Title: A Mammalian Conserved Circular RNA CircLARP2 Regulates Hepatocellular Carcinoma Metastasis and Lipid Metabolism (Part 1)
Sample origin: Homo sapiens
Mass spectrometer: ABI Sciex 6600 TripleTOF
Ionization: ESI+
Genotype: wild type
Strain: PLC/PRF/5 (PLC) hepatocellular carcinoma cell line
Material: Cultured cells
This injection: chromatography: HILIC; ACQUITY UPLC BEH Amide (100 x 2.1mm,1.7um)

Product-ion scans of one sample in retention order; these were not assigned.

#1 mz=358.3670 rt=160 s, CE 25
340.3565 5
358.3670 999

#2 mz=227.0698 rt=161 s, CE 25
81.0702 20
84.9600 330
90.9769 999
95.0859 22
102.9704 49
125.0959 32
125.9862 153
143.9965 240
145.0172 20
158.9638 159
162.0071 34
163.0272 74
167.0124 51
184.0991 83
186.0434 28
189.1115 33
191.1067 34
209.1548 21
210.1844 25

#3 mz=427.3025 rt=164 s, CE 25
90.9771 9
220.9337 8
301.1397 6
427.3019 999

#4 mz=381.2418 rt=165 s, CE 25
84.9601 35
294.2101 22
312.2204 231
330.2303 38
340.2153 999
358.2258 133
381.2413 130

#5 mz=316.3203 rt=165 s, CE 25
90.9771 94
97.1009 36
121.1017 45
140.1157 34
155.0703 93
186.9222 31
203.1282 59
204.1316 83
204.9328 43
208.9052 29
214.9170 256
216.1177 40
224.8985 39
232.9275 999
233.9297 36
235.2041 45
245.2265 60
250.9382 534
252.8951 156
255.9428 168
256.2631 975
260.1937 43
266.8921 143
268.9115 39
269.9102 56
270.9064 253
273.9549 55
274.9742 66
275.9124 35

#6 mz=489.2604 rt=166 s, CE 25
90.9768 7
208.1304 7
341.1715 11
489.2599 999

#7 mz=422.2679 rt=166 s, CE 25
90.9771 50
127.1118 70
312.2206 107
340.2153 999
358.2261 133
381.2419 126
400.2728 43

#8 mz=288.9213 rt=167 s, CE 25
90.9769 999
220.9340 587

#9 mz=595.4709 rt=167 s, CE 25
214.2640 36
312.2185 79
340.2152 999
358.2260 144
381.2417 112
400.2731 46
465.2353 205
466.2379 63
527.2036 49
527.2890 59

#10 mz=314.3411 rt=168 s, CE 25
203.1274 8
250.9001 14
268.9104 19
279.2312 26
296.3302 14
297.2415 14
314.3406 999

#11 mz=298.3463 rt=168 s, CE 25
80.9480 7
256.2631 49
257.2662 322
280.2348 10
298.3459 999

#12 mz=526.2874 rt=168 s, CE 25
104.1072 169
105.1105 54
167.9793 245
184.0728 188
185.0762 80
185.9895 21
186.0773 63
465.2343 999
483.2421 26
508.3665 42
526.2884 833

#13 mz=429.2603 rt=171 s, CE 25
80.9480 14
85.0289 51
90.9767 37
91.0573 13
160.1114 9
167.0543 14
169.1192 33
171.0043 23
187.1322 9
189.0148 32
214.9821 16
220.9339 39
288.9208 12
301.1407 89
301.8110 11
317.1355 71
338.3397 21
359.0270 71
429.2591 999

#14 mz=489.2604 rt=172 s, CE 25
90.9768 32
205.7550 7
269.8172 7
338.2360 7
341.1713 20
360.3668 7
418.9942 19
448.1381 8
489.2599 999

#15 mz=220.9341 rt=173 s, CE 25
81.0701 23
90.9769 999
95.0856 22
161.1326 23

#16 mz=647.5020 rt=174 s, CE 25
320.2251 33
338.2357 146
366.2304 999
407.2570 45

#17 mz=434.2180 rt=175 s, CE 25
90.9769 28
170.9573 34
304.2603 999

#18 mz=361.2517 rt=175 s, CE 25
320.2256 214
338.2357 999
356.2465 24
361.2515 101

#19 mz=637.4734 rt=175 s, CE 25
184.0730 91
185.0766 21
320.2250 83
338.2358 369
356.2019 999
374.2126 172
397.2286 138
416.2592 55

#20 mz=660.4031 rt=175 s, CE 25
104.1071 25
116.0706 57
160.0423 178
176.0700 79
184.0731 159
217.0637 499
220.0421 176
308.2939 999
309.1275 34
317.0939 61
326.3045 200
335.1051 663
353.1135 21

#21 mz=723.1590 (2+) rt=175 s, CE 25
301.2519 999
321.7650 97
322.2665 24
335.1896 34
336.1943 22
367.1797 23
441.8878 470
442.3894 171
462.4007 25
681.4821 31

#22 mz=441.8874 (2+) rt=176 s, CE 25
301.2519 999
301.7537 273
321.7653 144
322.2670 45
441.8881 38

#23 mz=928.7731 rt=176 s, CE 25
338.2355 57
366.2307 999
407.2570 79
426.2902 29

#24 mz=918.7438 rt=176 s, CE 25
320.2253 50
338.2358 174
356.2018 999
374.2123 164
397.2287 135
416.2591 51
601.4965 20
637.4737 105

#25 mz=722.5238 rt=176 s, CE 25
184.0733 23
301.2519 999
321.7649 106
335.1899 174
338.2375 25
349.1697 37
353.2009 81
354.2080 37
367.1794 122
381.1589 21
382.2024 73
413.2580 57
441.8879 301
462.3984 21
616.4595 45
680.4750 55

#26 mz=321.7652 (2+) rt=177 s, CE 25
169.6213 42
299.0611 33
301.2519 999
321.7652 142
339.2392 68

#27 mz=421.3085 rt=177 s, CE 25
84.1160 21
90.9770 55
95.0857 37
109.0762 106
126.0217 26
155.0098 100
200.0186 23
301.8056 40
320.2254 210
338.2359 999
353.2108 26
356.2469 24
361.2533 96
379.2625 44
380.1676 289
381.2063 37

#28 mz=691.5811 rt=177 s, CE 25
80.9483 25
160.1304 22
184.0731 279
185.0764 53
203.8553 25
204.8204 24
215.7578 34
215.7780 25
304.2597 41
338.2374 97
339.2392 27
340.2703 39
350.2531 999
366.2332 40
368.2636 812
386.2734 85
391.2795 203
410.3090 82
414.9005 30
488.1129 31
603.5319 44
618.6059 27
631.5237 250

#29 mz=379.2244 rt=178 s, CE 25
90.9770 86
95.0852 37
109.1010 33
158.0110 66
170.0108 187
172.0262 44
174.0059 216
176.0208 52
181.0527 37
184.0264 629
188.0211 483
195.0661 32
198.0422 348
202.0368 524
211.0364 59
212.0573 136
216.0523 90
223.0994 59
225.0524 85
226.0732 103
237.1136 61
240.0881 77
254.1030 45
282.1343 38
296.1517 178
296.9322 38
315.2756 38
320.2266 101
336.1819 41
337.2253 53
338.1974 999
338.2371 613
351.8796 39
358.6507 36
361.2501 82
379.2218 63

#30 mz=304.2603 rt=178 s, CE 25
304.2604 999
